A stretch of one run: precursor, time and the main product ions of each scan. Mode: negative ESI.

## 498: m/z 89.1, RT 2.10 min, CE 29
strong (>30%): 88.7
medium (5-30%): 87.7

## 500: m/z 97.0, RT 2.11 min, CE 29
strong (>30%): 96.7
weak (<5%): 52.7

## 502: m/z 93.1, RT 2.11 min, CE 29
strong (>30%): 92.8
weak (<5%): 61.0 74.9

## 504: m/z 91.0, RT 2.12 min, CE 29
strong (>30%): 90.8
weak (<5%): 88.9 73.0

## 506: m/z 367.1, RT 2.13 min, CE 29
strong (>30%): 190.9
medium (5-30%): 192.8

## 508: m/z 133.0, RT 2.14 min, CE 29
strong (>30%): 132.9
medium (5-30%): 114.9

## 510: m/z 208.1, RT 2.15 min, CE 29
strong (>30%): 164.0
medium (5-30%): 119.8 120.9 146.1 190.0
weak (<5%): 208.0

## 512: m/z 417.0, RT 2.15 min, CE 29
strong (>30%): 207.9

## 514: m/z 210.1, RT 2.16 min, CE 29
strong (>30%): 165.1
medium (5-30%): 164.1 120.9 120.0 122.1 191.0 147.0 146.0
weak (<5%): 166.1

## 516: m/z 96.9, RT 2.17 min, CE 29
strong (>30%): 96.7
weak (<5%): 52.7

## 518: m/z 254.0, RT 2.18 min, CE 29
strong (>30%): 208.1
medium (5-30%): 207.1
weak (<5%): 234.8

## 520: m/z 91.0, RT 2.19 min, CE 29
strong (>30%): 90.8
weak (<5%): 89.0

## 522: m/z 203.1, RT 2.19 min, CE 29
strong (>30%): 158.9 115.8
medium (5-30%): 160.0 141.9 157.0 186.1
weak (<5%): 203.1

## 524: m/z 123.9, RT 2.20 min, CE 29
strong (>30%): 61.8 79.6
medium (5-30%): 123.8
weak (<5%): 104.9

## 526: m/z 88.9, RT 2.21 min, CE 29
strong (>30%): 88.8
weak (<5%): 58.9 73.0

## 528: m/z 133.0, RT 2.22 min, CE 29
strong (>30%): 132.8
medium (5-30%): 114.8
weak (<5%): 100.9 119.0

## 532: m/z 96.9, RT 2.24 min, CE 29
strong (>30%): 96.6
weak (<5%): 52.7

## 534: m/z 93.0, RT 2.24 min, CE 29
strong (>30%): 92.8
medium (5-30%): 91.8

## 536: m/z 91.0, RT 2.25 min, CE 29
strong (>30%): 90.7
weak (<5%): 89.0

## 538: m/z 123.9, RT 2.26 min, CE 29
strong (>30%): 61.7 79.6 123.8
medium (5-30%): 104.7

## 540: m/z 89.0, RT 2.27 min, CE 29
strong (>30%): 88.8
medium (5-30%): 87.9

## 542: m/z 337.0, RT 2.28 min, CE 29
strong (>30%): 172.9
medium (5-30%): 163.0

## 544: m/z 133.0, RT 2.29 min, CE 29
strong (>30%): 132.9
medium (5-30%): 114.8
weak (<5%): 100.9 88.9

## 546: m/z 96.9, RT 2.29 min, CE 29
strong (>30%): 96.7
weak (<5%): 52.8

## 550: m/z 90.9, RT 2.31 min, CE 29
strong (>30%): 90.7
weak (<5%): 76.9

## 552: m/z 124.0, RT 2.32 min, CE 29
strong (>30%): 61.7 79.8
medium (5-30%): 123.8 79.1 104.9

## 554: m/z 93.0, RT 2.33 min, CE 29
strong (>30%): 92.8
weak (<5%): 72.6 73.9

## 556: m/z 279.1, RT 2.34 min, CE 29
strong (>30%): 139.0 248.8
medium (5-30%): 169.1 235.0 205.1 168.3

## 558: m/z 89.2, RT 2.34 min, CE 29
strong (>30%): 88.8
weak (<5%): 74.9 76.0

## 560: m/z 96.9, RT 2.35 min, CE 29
strong (>30%): 96.7
weak (<5%): 52.7

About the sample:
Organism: Nicotiana tabacum
Material: leaf
Method: LC-MS negative ion mode, Thermo LTQ
Strain: White Burley
Data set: M-CMV infected Nicotiana tabacum
